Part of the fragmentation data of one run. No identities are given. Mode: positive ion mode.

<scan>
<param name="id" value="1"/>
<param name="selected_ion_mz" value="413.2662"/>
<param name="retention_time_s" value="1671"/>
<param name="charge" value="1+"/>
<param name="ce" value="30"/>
<mass>91.9101 131.9712 169.8404 251.0039 269.0143 311.0603 413.2639</mass>
<h>35.7 28.8 31.7 100.0 94.9 72.3 43.7</h>
</scan>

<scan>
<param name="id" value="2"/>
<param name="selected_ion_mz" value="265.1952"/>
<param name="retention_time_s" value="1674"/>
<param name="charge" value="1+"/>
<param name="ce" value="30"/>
<mass>59.0501 78.9978 84.9606 87.0450 90.9774 97.0083 102.9710 127.0732 134.9776 135.0032 139.0554 139.0728 145.0178 149.0236 163.0282 181.0395 181.1012 205.0755 225.1035</mass>
<h>11.3 11.2 99.0 10.3 8.4 100.0 20.5 76.0 4.5 8.6 32.1 87.0 24.3 11.9 75.3 10.7 7.8 25.6 5.0</h>
</scan>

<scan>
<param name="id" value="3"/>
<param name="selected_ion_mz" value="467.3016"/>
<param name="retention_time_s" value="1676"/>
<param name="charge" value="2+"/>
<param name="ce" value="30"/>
<mass>73.0291 80.0552 87.0445 89.0605 91.5912 91.5962 102.0681 105.6072 107.0710 124.0808 129.8736 131.0709 133.0862 134.0895 149.1177 155.0994 168.0474 177.1122 178.1170 199.1276 221.1385 361.6040 458.8196 474.6259 514.9299 523.2766 557.5975 731.7876</mass>
<h>13.5 11.3 10.3 100.0 12.4 3.8 7.8 3.3 4.6 4.6 3.9 4.6 78.9 5.3 10.7 9.5 3.2 34.3 3.9 3.2 8.7 3.7 4.1 3.3 3.9 3.4 4.2 4.0</h>
</scan>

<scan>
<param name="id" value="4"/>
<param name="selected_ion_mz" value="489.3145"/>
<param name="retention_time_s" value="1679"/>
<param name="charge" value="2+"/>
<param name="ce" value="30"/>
<mass>72.5672 73.0291 80.0553 82.2295 87.0447 89.0605 90.0637 91.5936 102.0683 102.4982 122.0029 131.0709 133.0864 134.0904 149.1177 155.0988 155.8566 160.5748 175.0975 176.8047 177.1128 178.4209 199.1249 219.2503 221.1395 327.2537 655.4313</mass>
<h>3.8 13.2 4.4 3.5 15.7 100.0 4.9 15.9 15.2 4.0 3.8 7.4 67.6 5.8 9.9 5.9 4.0 4.1 4.5 4.2 33.0 4.6 6.5 4.3 7.0 23.9 6.1</h>
</scan>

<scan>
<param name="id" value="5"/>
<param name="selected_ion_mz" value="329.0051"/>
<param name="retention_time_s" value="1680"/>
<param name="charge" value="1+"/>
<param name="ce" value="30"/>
<mass>98.9848 159.0422 174.9930 176.9905 184.9695 227.0160</mass>
<h>100.0 12.0 8.3 3.9 13.8 3.8</h>
</scan>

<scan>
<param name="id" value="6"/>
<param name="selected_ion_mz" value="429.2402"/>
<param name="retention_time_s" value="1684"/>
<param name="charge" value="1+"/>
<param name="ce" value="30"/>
<mass>64.9570 90.9774 120.1608 291.0718</mass>
<h>40.9 100.0 51.3 44.1</h>
</scan>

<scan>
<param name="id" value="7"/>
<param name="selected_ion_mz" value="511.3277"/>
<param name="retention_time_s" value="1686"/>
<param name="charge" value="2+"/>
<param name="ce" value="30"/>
<mass>73.0291 78.4728 87.0449 89.0606 91.5919 102.0684 102.9387 117.0909 127.5920 133.0862 144.7495 155.0993 177.1133 245.9474 255.0222 389.8627</mass>
<h>12.4 7.8 22.9 100.0 31.4 18.2 8.7 8.3 8.2 85.3 8.8 12.1 25.5 9.5 10.2 8.8</h>
</scan>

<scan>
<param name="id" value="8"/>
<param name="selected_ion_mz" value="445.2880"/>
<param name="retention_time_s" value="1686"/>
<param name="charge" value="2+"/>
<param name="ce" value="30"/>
<mass>63.5176 69.0082 73.0292 73.0654 73.9585 79.6446 80.0554 87.0448 89.0605 90.9770 91.5925 96.6844 102.0680 106.2035 124.0809 131.0714 133.0863 134.0904 149.1173 155.0996 168.1071 177.1124 221.1388 296.9920 405.9102 480.8242 639.5992 656.7488</mass>
<h>4.1 4.1 12.3 3.8 3.6 3.6 9.9 17.6 100.0 5.5 16.9 4.1 16.0 3.9 11.2 4.9 72.1 6.2 8.9 9.5 4.9 29.7 10.8 5.1 5.1 4.4 5.1 5.7</h>
</scan>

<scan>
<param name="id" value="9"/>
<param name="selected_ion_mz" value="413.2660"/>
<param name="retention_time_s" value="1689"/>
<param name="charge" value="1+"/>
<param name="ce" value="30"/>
<mass>186.0330 226.9689 251.0031 269.0139 301.1408 348.8331 413.2662</mass>
<h>28.7 28.6 72.3 100.0 28.5 27.1 35.9</h>
</scan>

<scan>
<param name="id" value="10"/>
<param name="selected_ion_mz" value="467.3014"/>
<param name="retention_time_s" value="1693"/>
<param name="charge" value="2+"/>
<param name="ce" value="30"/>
<mass>72.0290 73.0290 73.0654 80.0551 87.0448 89.0605 91.5940 102.0682 107.0712 124.0812 133.0863 134.0893 146.0942 149.1182 155.0990 177.1129 183.2907 221.1393 238.7928 404.3118 755.2319 788.3864 790.0844</mass>
<h>3.0 9.3 4.0 8.8 11.0 100.0 12.5 6.7 4.5 6.5 74.2 5.7 3.9 6.6 5.6 22.5 3.0 8.2 3.3 3.4 3.4 3.4 3.5</h>
</scan>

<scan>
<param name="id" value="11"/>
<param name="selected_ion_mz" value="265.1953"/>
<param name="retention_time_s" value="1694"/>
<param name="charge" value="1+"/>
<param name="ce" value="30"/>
<mass>56.9443 56.9473 59.0500 78.9979 81.0363 84.9605 87.0448 90.9773 97.0083 101.0605 102.9711 112.8967 127.0733 128.0571 135.0031 139.0555 139.0731 145.0169 149.0242 163.0282 181.0385 181.1019 205.0752 219.7933 225.1024</mass>
<h>4.3 3.8 7.6 6.9 4.2 100.0 9.3 6.5 88.5 6.3 17.5 5.3 72.9 7.0 8.0 33.0 77.3 27.1 9.3 75.8 13.6 13.1 29.6 4.5 6.5</h>
</scan>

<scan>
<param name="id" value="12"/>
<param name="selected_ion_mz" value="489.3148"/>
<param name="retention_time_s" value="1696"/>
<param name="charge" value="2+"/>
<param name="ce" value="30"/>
<mass>73.0292 80.0552 87.0448 89.0605 90.0636 91.5920 102.0685 111.0738 117.0912 124.0809 126.3334 133.0864 143.0845 146.0934 149.1171 155.0991 177.1122 199.1257 221.1395 228.4813 254.9717 269.9944 277.5415 292.8766 327.2530 476.8342 537.9111 549.3912</mass>
<h>7.2 6.4 12.9 100.0 8.7 16.7 6.4 4.3 5.3 5.3 4.8 82.1 4.3 5.4 6.2 10.9 26.1 5.4 11.7 4.4 4.1 4.2 4.1 4.5 16.4 4.6 4.8 4.5</h>
</scan>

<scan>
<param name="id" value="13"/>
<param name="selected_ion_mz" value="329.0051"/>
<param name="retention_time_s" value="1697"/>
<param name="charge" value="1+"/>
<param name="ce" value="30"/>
<mass>98.9847 159.0419 174.9926 176.9904 184.9700 227.0174</mass>
<h>100.0 11.1 7.7 3.5 14.9 3.4</h>
</scan>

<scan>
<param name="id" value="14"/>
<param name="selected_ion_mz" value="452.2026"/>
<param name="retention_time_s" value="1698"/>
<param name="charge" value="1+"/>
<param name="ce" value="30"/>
<mass>57.0343 68.0457 75.0451 90.9771 91.9503 93.0554 106.0661 132.0448 172.2197 290.8734 343.1252</mass>
<h>27.1 10.8 58.6 12.3 12.7 100.0 19.1 43.0 15.1 13.7 14.6</h>
</scan>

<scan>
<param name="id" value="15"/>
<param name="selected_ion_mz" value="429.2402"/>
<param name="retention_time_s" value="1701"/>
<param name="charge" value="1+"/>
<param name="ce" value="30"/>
<mass>61.0082 90.9137 90.9773 123.0485 305.8159 329.9684</mass>
<h>62.9 62.0 100.0 67.8 80.0 87.6</h>
</scan>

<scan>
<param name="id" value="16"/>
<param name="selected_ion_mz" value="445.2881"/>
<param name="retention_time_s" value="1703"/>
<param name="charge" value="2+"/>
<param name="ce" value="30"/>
<mass>73.0292 80.0555 80.1568 87.0448 89.0606 90.0641 91.5894 91.5956 102.0681 124.0812 133.0865 142.2975 146.0940 149.1174 155.1002 177.1127 199.1258 203.1287 267.5612 283.1762 359.0277 394.0663 505.9922 510.4092 533.1309 612.8090</mass>
<h>8.2 6.9 3.8 10.0 100.0 5.3 10.5 18.4 10.4 11.2 77.1 5.0 5.8 12.7 9.7 27.4 8.2 9.3 4.5 5.7 6.8 4.5 5.6 4.6 4.0 4.9</h>
</scan>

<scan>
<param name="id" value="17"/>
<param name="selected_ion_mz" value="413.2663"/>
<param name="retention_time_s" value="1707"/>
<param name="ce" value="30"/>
<mass>121.0137 154.8766 186.8941 226.9682 251.0040 260.2414 269.0150 311.0616 402.2519 413.2663</mass>
<h>25.9 26.1 29.6 42.0 97.0 26.9 100.0 60.7 31.2 47.6</h>
</scan>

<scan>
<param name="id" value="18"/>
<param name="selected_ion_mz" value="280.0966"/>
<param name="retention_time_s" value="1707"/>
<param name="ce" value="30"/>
<mass>57.0709 90.9775 118.9431 135.9459 136.9534 149.0238 150.0273 153.9563 160.9901 167.0349 177.9928 179.0006 191.0708 196.0036 209.0820 221.0471</mass>
<h>7.6 9.7 3.6 17.5 3.6 100.0 18.5 12.4 6.9 3.0 5.6 9.5 5.6 4.1 10.0 8.1</h>
</scan>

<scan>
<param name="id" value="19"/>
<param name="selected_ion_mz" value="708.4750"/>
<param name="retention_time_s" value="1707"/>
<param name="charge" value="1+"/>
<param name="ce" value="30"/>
<mass>57.0708 73.1065 112.9905 149.0967 168.8069 177.1279 178.9483 185.1789 205.1590 361.1606 417.2200 418.2226 473.2858 491.1358 694.3845</mass>
<h>27.9 24.5 23.7 76.1 23.7 73.8 27.4 24.2 100.0 37.5 40.6 40.9 45.5 29.7 25.1</h>
</scan>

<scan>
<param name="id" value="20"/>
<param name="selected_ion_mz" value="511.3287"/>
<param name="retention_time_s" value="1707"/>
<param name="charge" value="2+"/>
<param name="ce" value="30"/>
<mass>72.4580 73.0291 80.0558 87.0444 87.4501 89.0606 91.5914 102.0680 124.0814 133.0863 146.0941 149.1178 155.0990 159.1023 177.1127 199.1261 203.6633 230.3556 283.2256 461.2747</mass>
<h>6.3 8.1 6.7 22.9 6.3 100.0 28.0 13.7 10.0 75.9 10.7 14.5 8.5 7.7 20.4 8.7 7.5 8.3 7.7 7.6</h>
</scan>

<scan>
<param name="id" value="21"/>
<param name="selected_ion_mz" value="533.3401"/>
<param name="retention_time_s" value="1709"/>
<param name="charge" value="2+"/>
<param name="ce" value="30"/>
<mass>81.0205 89.0607 91.2185 91.5917 128.4114 133.0863 177.1123 313.5679 361.1563 393.7307 407.4531 417.2199 473.6653</mass>
<h>17.4 100.0 20.4 87.2 23.1 78.3 30.9 21.3 42.6 23.2 19.2 29.5 21.4</h>
</scan>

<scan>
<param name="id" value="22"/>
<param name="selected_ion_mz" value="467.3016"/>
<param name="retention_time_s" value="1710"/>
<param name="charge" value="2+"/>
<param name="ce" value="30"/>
<mass>66.9574 73.0292 73.0656 80.0554 80.5572 87.0447 89.0607 90.0636 91.5941 102.0680 107.0710 124.0814 133.0864 134.0894 137.8582 149.1176 155.0995 175.1967 177.1126 178.1153 186.1173 199.1240 221.1385 283.1744 410.5264 428.8158 481.7632 825.4751</mass>
<h>3.8 8.2 5.9 9.9 5.2 20.3 100.0 5.3 12.6 12.8 6.5 9.3 94.6 4.4 3.9 11.0 14.3 3.6 32.6 3.9 4.9 4.5 6.2 6.3 3.9 3.9 5.0 4.9</h>
</scan>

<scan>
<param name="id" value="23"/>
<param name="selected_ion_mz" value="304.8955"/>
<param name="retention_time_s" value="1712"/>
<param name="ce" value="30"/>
<mass>69.0707 111.1175 112.1207 199.1697</mass>
<h>31.5 100.0 11.2 6.6</h>
</scan>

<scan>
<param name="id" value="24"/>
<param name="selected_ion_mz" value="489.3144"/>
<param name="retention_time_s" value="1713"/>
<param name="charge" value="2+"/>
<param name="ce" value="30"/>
<mass>73.0291 76.0777 77.4845 78.2114 80.0553 87.0447 89.0606 90.9773 91.5949 102.0680 124.0813 128.3351 131.0705 133.0864 134.0897 149.1181 155.0996 155.2580 177.1128 193.3543 221.1385 225.0333 327.2528 328.2574 467.5322 687.2911 791.4240</mass>
<h>11.7 4.3 4.0 3.8 9.8 17.8 100.0 4.6 8.3 12.6 4.4 4.6 4.5 77.0 7.2 10.6 8.1 4.7 34.2 3.9 6.5 4.2 15.0 5.3 4.7 4.9 5.3</h>
</scan>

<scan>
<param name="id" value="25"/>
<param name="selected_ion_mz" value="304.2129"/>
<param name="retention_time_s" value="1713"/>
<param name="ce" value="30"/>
<mass>69.0707 111.1174 112.1207 199.1697</mass>
<h>29.3 100.0 8.0 6.8</h>
</scan>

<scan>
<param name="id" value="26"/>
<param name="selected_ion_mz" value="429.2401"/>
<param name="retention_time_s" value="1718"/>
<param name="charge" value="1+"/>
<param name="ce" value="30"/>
<mass>55.2951 63.0895 74.6593 91.5943 107.4901 131.0513 228.5837 244.7164 355.8660</mass>
<h>25.6 29.1 23.2 100.0 34.4 29.7 31.6 34.0 34.6</h>
</scan>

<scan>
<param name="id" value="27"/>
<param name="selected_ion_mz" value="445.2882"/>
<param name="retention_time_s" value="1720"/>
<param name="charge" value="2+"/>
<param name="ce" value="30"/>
<mass>66.5476 69.0707 73.0291 80.0551 87.0447 89.0606 91.5917 102.0681 106.9971 124.0813 129.8389 133.0864 134.0893 139.0733 146.0933 149.1176 155.0999 164.1052 177.1121 199.1261 203.1278 221.1389 242.6250 283.1743 599.8525</mass>
<h>3.5 5.4 12.6 12.3 9.0 100.0 14.6 9.8 5.0 10.1 4.5 74.9 4.6 6.8 4.3 11.2 7.0 6.0 24.5 10.0 21.2 4.7 3.9 4.6 4.4</h>
</scan>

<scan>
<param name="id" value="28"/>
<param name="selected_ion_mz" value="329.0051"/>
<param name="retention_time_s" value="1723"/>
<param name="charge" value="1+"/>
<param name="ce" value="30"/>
<mass>98.9847 159.0422 174.9923 176.9891 184.9693 227.0172</mass>
<h>100.0 12.0 11.5 4.2 12.1 4.6</h>
</scan>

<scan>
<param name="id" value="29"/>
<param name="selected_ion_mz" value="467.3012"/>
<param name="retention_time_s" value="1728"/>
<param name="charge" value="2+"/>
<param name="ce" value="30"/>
<mass>73.0293 80.0556 87.0448 89.0606 91.5903 91.5961 102.0682 117.0419 117.0914 124.0809 131.0706 133.0863 149.1178 155.0992 177.1124 181.0689 199.1254 221.1393 239.1475 249.8875 283.5511 359.5539 457.4978</mass>
<h>6.9 9.2 9.9 100.0 5.4 6.5 12.1 3.6 5.1 8.4 4.7 77.1 9.9 3.6 23.1 3.4 3.8 7.6 3.5 3.0 3.2 3.5 4.0</h>
</scan>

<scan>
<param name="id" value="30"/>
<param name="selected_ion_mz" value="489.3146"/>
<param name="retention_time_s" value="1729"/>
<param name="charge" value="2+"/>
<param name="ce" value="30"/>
<mass>73.0291 80.0552 87.0446 89.0605 90.0635 91.5897 91.5954 102.0681 107.0709 124.0811 131.0707 133.0863 134.0895 149.1175 151.9351 155.0993 175.0970 177.1126 199.1259 210.9917 239.1513 281.0528 291.5730 322.1431 327.2529 328.2549 499.9515 800.0891</mass>
<h>10.5 8.3 14.1 100.0 5.2 7.6 10.4 17.3 6.7 4.4 5.0 86.5 5.9 6.0 4.7 9.6 7.6 26.4 5.9 4.7 5.5 5.1 4.8 6.1 14.7 4.7 5.4 6.0</h>
</scan>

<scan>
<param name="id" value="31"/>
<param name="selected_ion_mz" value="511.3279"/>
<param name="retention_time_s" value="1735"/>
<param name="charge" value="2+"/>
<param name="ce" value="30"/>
<mass>87.0446 89.0606 90.9775 91.5939 102.0682 133.0862 177.1129 240.0188 351.3317 1013.4053 1022.8845</mass>
<h>14.8 100.0 9.0 19.6 11.0 60.1 25.0 10.6 10.0 10.7 14.4</h>
</scan>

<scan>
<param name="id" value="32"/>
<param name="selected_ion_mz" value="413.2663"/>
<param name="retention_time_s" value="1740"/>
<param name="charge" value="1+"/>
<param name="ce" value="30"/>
<mass>54.0279 73.9893 77.9881 78.0379 102.9090 134.1144 142.1365 183.9110 237.9066 251.0040 269.0135 394.7697 413.2655</mass>
<h>20.4 25.3 24.7 23.7 25.5 25.7 26.1 35.6 29.3 56.0 100.0 27.0 57.1</h>
</scan>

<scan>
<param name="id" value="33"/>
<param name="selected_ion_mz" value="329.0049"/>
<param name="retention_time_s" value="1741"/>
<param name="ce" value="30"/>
<mass>90.9773 98.9847 159.0421 174.9919 176.9901 184.9699 227.0167</mass>
<h>3.5 100.0 15.3 12.0 3.9 13.6 5.1</h>
</scan>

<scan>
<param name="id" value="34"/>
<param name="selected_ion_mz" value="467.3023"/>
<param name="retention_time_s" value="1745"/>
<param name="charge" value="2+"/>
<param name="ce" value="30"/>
<mass>68.9889 73.0291 73.0655 80.0554 87.0445 89.0605 90.0636 91.5938 102.0682 103.5253 107.0710 124.0805 131.0706 133.0863 134.0898 149.1177 155.0995 175.0957 177.1126 221.1397 239.1502 257.1155 267.9029 364.0245 378.7884 405.2837 699.9966</mass>
<h>3.3 10.7 5.8 6.9 13.5 100.0 4.3 11.4 9.5 3.3 6.7 6.4 3.7 76.3 4.6 10.8 9.2 3.4 24.8 5.8 3.8 3.8 3.4 4.0 3.9 3.6 4.5</h>
</scan>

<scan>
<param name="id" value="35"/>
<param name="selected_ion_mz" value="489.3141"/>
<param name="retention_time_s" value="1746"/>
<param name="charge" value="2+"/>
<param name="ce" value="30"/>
<mass>73.0294 75.9287 79.9646 80.0555 87.0448 89.0606 90.0642 91.5904 102.0681 121.4949 124.0805 131.2642 133.0863 146.0938 148.0258 149.1176 155.0990 159.3067 168.1071 177.1127 199.1247 203.9838 221.1390 230.2207 327.2548 404.0108 449.3627 868.2374</mass>
<h>10.1 3.8 3.6 9.4 15.8 100.0 6.2 12.5 13.7 4.1 7.9 4.0 88.1 5.5 4.0 7.7 4.9 3.8 4.3 34.4 5.2 3.6 6.1 3.9 8.0 4.0 33.9 5.3</h>
</scan>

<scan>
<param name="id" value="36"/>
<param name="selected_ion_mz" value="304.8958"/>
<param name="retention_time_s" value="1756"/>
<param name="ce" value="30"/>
<mass>69.0707 111.1175 112.1207 199.1697</mass>
<h>31.1 100.0 11.7 6.2</h>
</scan>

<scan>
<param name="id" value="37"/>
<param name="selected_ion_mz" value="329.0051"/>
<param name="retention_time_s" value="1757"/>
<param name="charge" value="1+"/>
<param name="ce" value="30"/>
<mass>90.9773 98.9849 159.0420 174.9928 176.9896 184.9695 227.0170</mass>
<h>3.2 100.0 11.2 9.6 3.8 13.2 5.0</h>
</scan>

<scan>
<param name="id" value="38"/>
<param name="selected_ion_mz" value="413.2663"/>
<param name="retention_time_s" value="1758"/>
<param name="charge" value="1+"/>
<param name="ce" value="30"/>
<mass>90.9773 121.8719 236.1592 251.0045 269.0137 311.0614 413.2689</mass>
<h>28.2 30.2 28.4 60.0 100.0 63.0 32.3</h>
</scan>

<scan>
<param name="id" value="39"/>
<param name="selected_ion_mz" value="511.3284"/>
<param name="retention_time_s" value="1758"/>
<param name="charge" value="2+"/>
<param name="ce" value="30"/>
<mass>73.0297 80.0557 82.9765 84.7030 87.0448 89.0606 91.5906 91.5965 96.9216 96.9474 97.9921 102.0682 110.1642 113.4594 133.0862 155.1001 177.1124 213.6712 216.3157 256.5427 692.0820</mass>
<h>7.9 13.0 7.9 7.7 16.0 100.0 21.9 17.5 9.0 7.5 8.7 14.4 10.1 9.5 83.2 10.6 21.8 9.3 8.1 8.2 10.3</h>
</scan>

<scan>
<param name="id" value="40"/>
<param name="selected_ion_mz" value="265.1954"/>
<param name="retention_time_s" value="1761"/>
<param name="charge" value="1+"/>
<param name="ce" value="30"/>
<mass>54.0380 59.0500 78.9978 84.9605 87.0448 97.0082 101.0606 102.9708 120.9813 127.0733 135.0039 139.0553 139.0730 145.0176 149.0239 163.0281 164.0341 181.0383 181.1017 205.0740 225.1022</mass>
<h>3.4 9.8 5.3 100.0 5.2 60.2 6.8 16.0 7.3 50.8 8.1 25.3 50.3 22.8 12.0 55.3 4.6 8.5 5.7 22.3 5.5</h>
</scan>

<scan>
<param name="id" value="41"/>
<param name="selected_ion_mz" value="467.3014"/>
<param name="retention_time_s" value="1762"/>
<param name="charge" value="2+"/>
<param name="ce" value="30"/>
<mass>71.3407 73.0292 73.0657 80.0551 84.4658 87.0447 89.0605 91.5909 91.5960 102.0680 107.0709 124.0810 131.0707 133.0863 134.0900 146.0943 146.1660 149.1181 155.0992 164.1049 177.1123 199.1241 221.1393 398.8346 523.7556 524.7277 602.9899 736.2966</mass>
<h>3.2 11.3 3.9 14.5 3.4 15.2 100.0 8.9 6.4 7.0 5.5 6.2 5.0 84.6 5.4 6.0 3.4 8.3 4.4 3.8 27.9 4.0 5.8 3.7 3.4 3.6 4.3 4.2</h>
</scan>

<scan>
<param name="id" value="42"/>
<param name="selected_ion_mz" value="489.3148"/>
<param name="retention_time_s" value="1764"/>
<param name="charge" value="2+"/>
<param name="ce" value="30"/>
<mass>73.0291 73.0654 80.0555 87.0448 89.0605 91.5895 91.5951 102.0681 124.0812 131.0713 133.0863 134.0894 146.0942 149.1177 155.0991 174.4650 177.1124 179.3049 185.7062 221.1380 240.0657 283.1749 290.5091 327.2523 328.2563 372.4547 449.3583 505.7053</mass>
<h>11.8 4.5 6.5 18.0 100.0 9.5 13.1 10.7 8.3 4.5 84.6 6.2 7.2 7.9 5.7 4.4 29.2 4.3 5.3 5.1 4.2 4.3 4.7 10.5 5.9 5.7 7.1 5.0</h>
</scan>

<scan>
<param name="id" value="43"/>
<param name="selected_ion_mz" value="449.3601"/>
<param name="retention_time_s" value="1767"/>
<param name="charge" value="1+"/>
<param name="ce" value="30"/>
<mass>62.0696 66.8984 169.1921 279.9429 384.2384 449.3582</mass>
<h>12.3 18.3 13.0 17.3 16.7 100.0</h>
</scan>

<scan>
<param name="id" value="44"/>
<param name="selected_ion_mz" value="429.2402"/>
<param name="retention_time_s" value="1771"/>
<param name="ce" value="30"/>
<mass>71.0861 90.9771 125.0970 203.1283 204.1321 416.4655</mass>
<h>48.7 48.6 38.0 100.0 54.4 40.5</h>
</scan>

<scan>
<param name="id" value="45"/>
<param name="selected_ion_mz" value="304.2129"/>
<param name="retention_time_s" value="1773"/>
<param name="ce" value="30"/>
<mass>69.0707 111.1174 112.1207 199.1696</mass>
<h>30.0 100.0 7.6 6.8</h>
</scan>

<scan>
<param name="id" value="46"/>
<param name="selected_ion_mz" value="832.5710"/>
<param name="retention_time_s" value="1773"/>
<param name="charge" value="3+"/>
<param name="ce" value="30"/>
<mass>184.0735 222.0872 239.0961 299.0611 355.0702 434.5035 608.9171 855.4439 859.1658 966.6150 1540.1708</mass>
<h>100.0 3.2 3.3 4.7 8.3 3.5 3.5 3.2 3.4 3.9 3.7</h>
</scan>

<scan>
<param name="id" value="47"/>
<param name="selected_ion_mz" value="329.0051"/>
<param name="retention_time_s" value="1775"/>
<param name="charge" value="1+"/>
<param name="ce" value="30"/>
<mass>98.9848 159.0424 174.9922 176.9895 184.9697 227.0166</mass>
<h>100.0 11.4 8.6 3.5 13.1 4.7</h>
</scan>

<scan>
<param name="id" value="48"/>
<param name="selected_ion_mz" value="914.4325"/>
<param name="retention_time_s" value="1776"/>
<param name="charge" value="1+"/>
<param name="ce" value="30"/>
<mass>91.0551 119.0860 263.0831 329.0576 341.1307 362.9154 395.4143 625.1002 770.3198 845.0735</mass>
<h>10.5 100.0 10.1 9.3 10.1 10.8 12.2 10.4 11.7 12.5</h>
</scan>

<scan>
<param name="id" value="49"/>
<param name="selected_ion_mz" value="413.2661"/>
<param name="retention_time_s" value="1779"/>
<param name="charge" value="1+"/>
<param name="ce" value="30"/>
<mass>88.0206 90.9771 226.9669 251.0046 269.0140 301.1432 311.0602 384.3733</mass>
<h>22.3 21.9 26.8 57.0 100.0 29.8 40.4 22.0</h>
</scan>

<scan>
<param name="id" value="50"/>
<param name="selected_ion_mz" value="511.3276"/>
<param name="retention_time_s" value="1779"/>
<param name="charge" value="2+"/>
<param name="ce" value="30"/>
<mass>72.2171 73.0290 87.0451 89.0606 89.2008 91.5945 97.1840 102.0679 107.2027 125.0518 133.0861 142.0446 149.9407 172.9962 177.1129 199.1267 279.4699 304.8048 327.5347 382.4412 437.7977 471.5101 542.5312 978.1882</mass>
<h>7.3 11.4 16.6 100.0 8.0 27.5 7.6 10.3 7.3 8.9 87.6 9.0 7.3 8.5 31.3 9.1 8.7 7.4 9.0 9.7 8.1 9.4 8.6 9.4</h>
</scan>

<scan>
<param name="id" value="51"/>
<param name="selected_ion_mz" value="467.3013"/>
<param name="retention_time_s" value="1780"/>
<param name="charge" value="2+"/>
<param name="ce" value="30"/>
<mass>73.0291 73.0655 80.0554 81.8410 87.0447 89.0605 90.0631 90.9773 91.5898 91.5956 102.0681 124.0813 133.0863 134.0892 145.6739 146.0943 149.1177 155.0995 177.1124 227.3146 257.8657 283.1752 316.8391 394.9500</mass>
<h>10.5 3.5 6.9 3.3 8.8 100.0 3.6 3.1 7.0 7.1 18.7 8.9 76.0 5.9 3.1 3.8 6.3 4.4 25.1 3.4 3.2 4.2 3.2 3.1</h>
</scan>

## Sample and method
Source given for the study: Reticulitermes speratus
Mass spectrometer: Q Exactive
Sample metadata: tissue: Secondary queen midgut content; sex: female; isolate: SQMC_MT552; organism: Reticulitermes speratus
